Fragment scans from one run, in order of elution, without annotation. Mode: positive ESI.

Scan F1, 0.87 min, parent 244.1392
strong (>30%): 119.0192 137.0295 142.0350 160.0455 161.0659 179.0764
medium (5-30%): 101.0089 161.0418 184.0822
weak (<5%): 124.0252 143.0560 202.0928

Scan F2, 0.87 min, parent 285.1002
strong (>30%): 225.0424 225.0615 227.0412
medium (5-30%): 171.1076 227.0214

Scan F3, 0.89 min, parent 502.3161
strong (>30%): 88.1128
medium (5-30%): 71.0708 116.1455 403.8015

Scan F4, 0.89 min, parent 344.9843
strong (>30%): 104.9928
medium (5-30%): 113.0371 114.0988 261.0304 262.9818 309.6975 330.9335

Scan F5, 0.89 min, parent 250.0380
strong (>30%): 54.0558 112.8721 227.0208 229.0003 245.8362

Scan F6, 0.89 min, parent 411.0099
strong (>30%): 104.9928 247.0036
medium (5-30%): 193.9265 220.1088

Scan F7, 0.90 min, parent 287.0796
strong (>30%): 54.5905 55.3922 56.8459 66.0048 73.8007 88.7722 134.7401 224.5599 227.0225 229.0011 250.4431 266.5701

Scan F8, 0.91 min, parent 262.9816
strong (>30%): 104.9927 119.0194 137.0295 161.0660 179.0759
medium (5-30%): 101.0094 172.0852

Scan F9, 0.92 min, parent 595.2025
strong (>30%): 58.0447 59.0613 195.0856 215.7664 263.9741 341.8647

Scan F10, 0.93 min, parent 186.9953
strong (>30%): 104.9927
weak (<5%): 145.0967 180.0530

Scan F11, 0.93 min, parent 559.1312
strong (>30%): 61.0771 73.9667 120.9537 137.0718 144.9007 233.7415 251.8842 450.7445 559.1289

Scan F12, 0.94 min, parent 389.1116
strong (>30%): 75.9662 104.9925 120.8846 128.8985 217.8307 223.0639 248.0318 351.8558

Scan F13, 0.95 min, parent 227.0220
strong (>30%): 62.9825 121.0167 144.0323 162.0431 163.0635
medium (5-30%): 139.0272 156.0241 167.0558 181.0744

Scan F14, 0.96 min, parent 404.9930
strong (>30%): 53.2389 53.6149 110.6668 125.5052 145.7242 173.1512 353.0430 353.9557

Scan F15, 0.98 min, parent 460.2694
strong (>30%): 50.0539 64.9776 71.9092 89.1045

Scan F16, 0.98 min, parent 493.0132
strong (>30%): 104.9927 142.0880 191.9077 466.3675

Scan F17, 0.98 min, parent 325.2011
strong (>30%): 59.0388 80.0366 88.0571 179.8457 209.1176 237.1122 242.8118 274.9612

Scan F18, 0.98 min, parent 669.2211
strong (>30%): 59.0610 76.1061 184.1063 206.8778 450.9715 480.1098

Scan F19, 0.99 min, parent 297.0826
strong (>30%): 283.0302
medium (5-30%): 91.0579 157.8840 225.0427 256.2637 265.0208 266.9995 281.0511 288.6807
weak (<5%): 73.0473 103.0843

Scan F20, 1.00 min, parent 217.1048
strong (>30%): 217.1040
medium (5-30%): 105.0026 182.9573

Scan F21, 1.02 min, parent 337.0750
strong (>30%): 337.0748
medium (5-30%): 195.9686 302.7493
weak (<5%): 53.0751

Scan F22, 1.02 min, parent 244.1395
strong (>30%): 119.0192 137.0296 142.0351 160.0458 161.0660 179.0765
medium (5-30%): 101.0089
weak (<5%): 179.8139 184.0821

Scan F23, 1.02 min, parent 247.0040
strong (>30%): 104.9927
medium (5-30%): 124.0871
weak (<5%): 60.5335 193.2825

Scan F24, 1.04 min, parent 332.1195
strong (>30%): 56.6956 64.6736 78.5833 92.4991 114.5707 135.6323 223.0633 231.9447
medium (5-30%): 64.9468

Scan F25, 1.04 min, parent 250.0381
strong (>30%): 135.9661 227.0214 227.0413 229.0013 246.8147 247.0108
medium (5-30%): 86.0740

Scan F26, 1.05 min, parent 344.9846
strong (>30%): 104.9926 261.0308
medium (5-30%): 90.0435 262.9825

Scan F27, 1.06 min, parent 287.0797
strong (>30%): 56.8946 63.9031 71.0158 85.0336 180.8706 204.9941 227.0219 227.0423

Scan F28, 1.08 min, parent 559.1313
strong (>30%): 55.9726 57.0888 69.9826 114.0086 119.1502 416.9164 559.1279

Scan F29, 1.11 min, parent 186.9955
strong (>30%): 104.9928
medium (5-30%): 61.7535 126.0978 136.7341 146.3342 157.7498

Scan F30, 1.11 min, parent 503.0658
strong (>30%): 52.1097 52.7861 61.6481 69.8194 123.3851 158.1310

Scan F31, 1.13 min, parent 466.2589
strong (>30%): 54.9514 63.9531 85.0911 191.1075 337.6540

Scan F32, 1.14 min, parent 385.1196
strong (>30%): 114.0101 129.0449 176.1408 181.1240 343.2369

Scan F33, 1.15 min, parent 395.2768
strong (>30%): 395.2776
medium (5-30%): 58.9183 69.8929 219.0929 314.3011

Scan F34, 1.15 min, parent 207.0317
strong (>30%): 64.9782 143.0361 189.8094 196.2484
medium (5-30%): 82.0239 132.0036

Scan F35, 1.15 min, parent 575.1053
strong (>30%): 79.4019 85.4461 321.1429 359.5269 408.4894 544.1734

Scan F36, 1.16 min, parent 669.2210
strong (>30%): 59.0614 59.0844 80.9642 450.0199 478.9274 533.9658

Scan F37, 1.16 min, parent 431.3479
strong (>30%): 63.9159 91.0579 109.8674 127.8830 238.2505 264.7421 391.3615

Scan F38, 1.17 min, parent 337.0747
strong (>30%): 337.0748
weak (<5%): 50.8136 53.6152 98.7089 116.5995 162.9263 245.4942 282.6602

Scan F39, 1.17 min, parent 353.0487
strong (>30%): 57.4236 61.5069 61.8155 73.5642 73.9658 92.4090 120.7862 128.9536 131.1785 134.8958

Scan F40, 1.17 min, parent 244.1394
strong (>30%): 119.0193 137.0296 142.0349 160.0456 161.0659 179.0764
medium (5-30%): 101.0093
weak (<5%): 143.0559 161.0039 161.0410 184.0825

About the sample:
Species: Homo sapiens
Acquired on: Thermo Scientific Q Exactive Orbitrap
Treatment: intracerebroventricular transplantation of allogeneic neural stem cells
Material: cerebrospinal fluid
Time: 1 month after transplantation
Method: lipidomics positive mode
Clinical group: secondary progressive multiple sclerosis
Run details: time group: FU1
Study: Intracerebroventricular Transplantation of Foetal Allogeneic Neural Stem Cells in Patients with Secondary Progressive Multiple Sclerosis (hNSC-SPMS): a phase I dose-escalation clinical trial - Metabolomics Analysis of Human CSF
